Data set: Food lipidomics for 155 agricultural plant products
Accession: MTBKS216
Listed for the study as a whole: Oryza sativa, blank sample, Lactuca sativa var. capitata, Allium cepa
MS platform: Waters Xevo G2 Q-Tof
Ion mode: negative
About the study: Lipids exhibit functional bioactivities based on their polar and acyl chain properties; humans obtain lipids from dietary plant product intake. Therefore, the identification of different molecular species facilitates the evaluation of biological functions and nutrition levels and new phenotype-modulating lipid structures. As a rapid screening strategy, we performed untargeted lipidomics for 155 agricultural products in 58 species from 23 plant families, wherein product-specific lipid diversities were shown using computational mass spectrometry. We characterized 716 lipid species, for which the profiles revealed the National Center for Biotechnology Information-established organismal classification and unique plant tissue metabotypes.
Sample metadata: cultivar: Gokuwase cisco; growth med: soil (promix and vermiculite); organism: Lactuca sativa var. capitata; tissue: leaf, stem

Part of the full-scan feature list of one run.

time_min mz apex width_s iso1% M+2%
2.41 783.4716 9.4e2 2 21 -
2.42 645.4200 4.3e3 3 61 -
2.42 782.4636 1.9e3 3 - -
2.44 645.4177 3.0e3 2 - -
2.46 637.4254 1.4e3 3 - -
2.47 636.4258 3.2e3 4 - -
2.51 746.4641 2.9e3 4 48 13
2.52 646.4301 7.4e2 3 - -
2.52 652.4220 2.6e3 3 - -
2.52 664.4217 7.0e2 4 - -
2.54 653.4281 1.0e3 3 - -
2.54 851.5230 8.6e2 2 - -
2.55 635.3958 1.2e3 4 - -
2.56 755.4579 8.6e2 3 65 -
2.57 634.4134 2.4e3 5 60 25
2.58 180.8395 8.3e2 17 - -
2.58 796.4740 7.4e2 2 46 27
2.59 645.4244 6.9e2 2 - -
2.60 873.5427 6.9e2 2 - -
2.63 784.4792 5.2e3 4 49 -
2.67 279.2331 5.8e3 3 19 -
2.68 1014.5698 1.0e3 4 - -
2.68 997.5724 1.3e3 5 45 -
2.69 645.4143 1.2e3 3 - -
2.70 967.5610 1.5e3 3 62 24
2.70 1004.5589 7.0e2 3 - -
2.70 645.4222 1.0e3 4 - -
2.72 731.4505 8.3e2 3 59 -
2.75 176.8435 1.1e3 15 - -
2.75 197.8067 8.5e2 4 - -
2.76 197.8091 1.1e3 5 - -
2.77 327.2540 7.5e2 3 - -
2.77 848.5258 7.3e2 4 - -
2.78 760.4784 6.1e3 4 45 -
2.78 798.4959 1.7e3 3 34 11
2.80 762.4891 8.0e2 4 - -
2.87 997.5761 7.7e2 3 - -
2.88 180.8378 7.9e2 5 - -
2.89 255.2329 3.7e3 3 16 -
2.89 856.5373 2.7e3 3 60 -
2.89 178.8421 1.7e3 27 - -
2.89 109.0403 7.3e2 4 - -
2.89 840.5430 7.5e2 7 - -
2.89 998.5855 6.9e2 3 - -
2.92 775.4946 6.9e2 1 - -
2.92 109.0401 8.0e2 2 - -
2.93 805.5178 1.6e3 2 - -
2.93 857.5327 1.1e3 2 - -
2.93 341.2727 9.1e2 3 - -
2.94 841.4894 1.7e3 3 - -
2.94 833.5050 1.0e3 2 - -
2.94 843.4927 7.6e2 2 - -
2.94 852.5162 2.7e3 4 40 -
2.94 851.5194 2.6e3 4 - -
2.94 825.4956 1.5e3 5 63 -
2.95 774.4935 1.3e3 4 63 -
2.95 805.5097 1.7e3 2 - -
2.95 789.5185 1.2e3 4 - -
2.96 836.5226 2.2e3 3 - -
2.96 195.8112 1.2e3 15 - -
2.96 833.5153 1.1e3 4 49 -
2.96 868.5090 7.6e2 3 - -
2.96 787.5046 7.6e2 5 - -
2.96 835.5235 4.0e3 4 58 -
2.96 827.5042 8.4e2 5 - -
2.99 281.2474 9.4e2 2 - -
3.00 829.5225 7.7e2 3 - -
3.00 838.5450 6.9e2 1 - -
3.03 197.8079 1.4e3 16 - -
3.05 840.5419 9.0e2 3 49 -
3.06 946.6056 1.4e3 3 36 19
3.06 823.4745 1.2e3 4 - -
3.06 199.8027 7.8e2 4 - -
3.06 824.4710 1.1e3 2 24 -
3.07 842.5613 1.5e3 5 44 -
3.07 858.5520 7.0e3 4 55 15
3.11 811.4675 9.9e2 4 63 17
3.12 836.5249 7.9e2 7 - -
3.14 835.5246 1.8e3 4 - -
3.14 805.5217 7.0e2 4 - -
3.14 734.4776 1.1e3 3 65 -
3.14 195.8108 9.2e2 2 - -
3.14 611.3888 7.7e2 2 - -
3.15 619.4212 6.9e3 4 46 10
3.15 609.3937 2.1e3 2 - -
3.15 806.5287 7.2e2 3 - -
3.19 837.4839 1.5e5 4 52 21
3.19 178.8426 1.6e3 22 - -
3.21 355.2859 3.7e3 4 - -
3.21 176.8435 1.2e3 9 - -
3.21 837.7033 1.2e3 5 - -
3.21 853.4877 8.8e2 4 - -
3.22 834.5499 4.4e3 6 53 19
3.22 935.4511 1.7e3 4 - -
3.23 787.4686 1.3e3 5 - -
3.24 953.5534 9.3e2 5 - -
3.24 763.4528 8.0e2 4 - -
3.25 607.4236 8.9e3 4 40 -
3.25 825.4862 1.2e3 5 43 -
3.25 818.5614 1.0e3 5 38 15
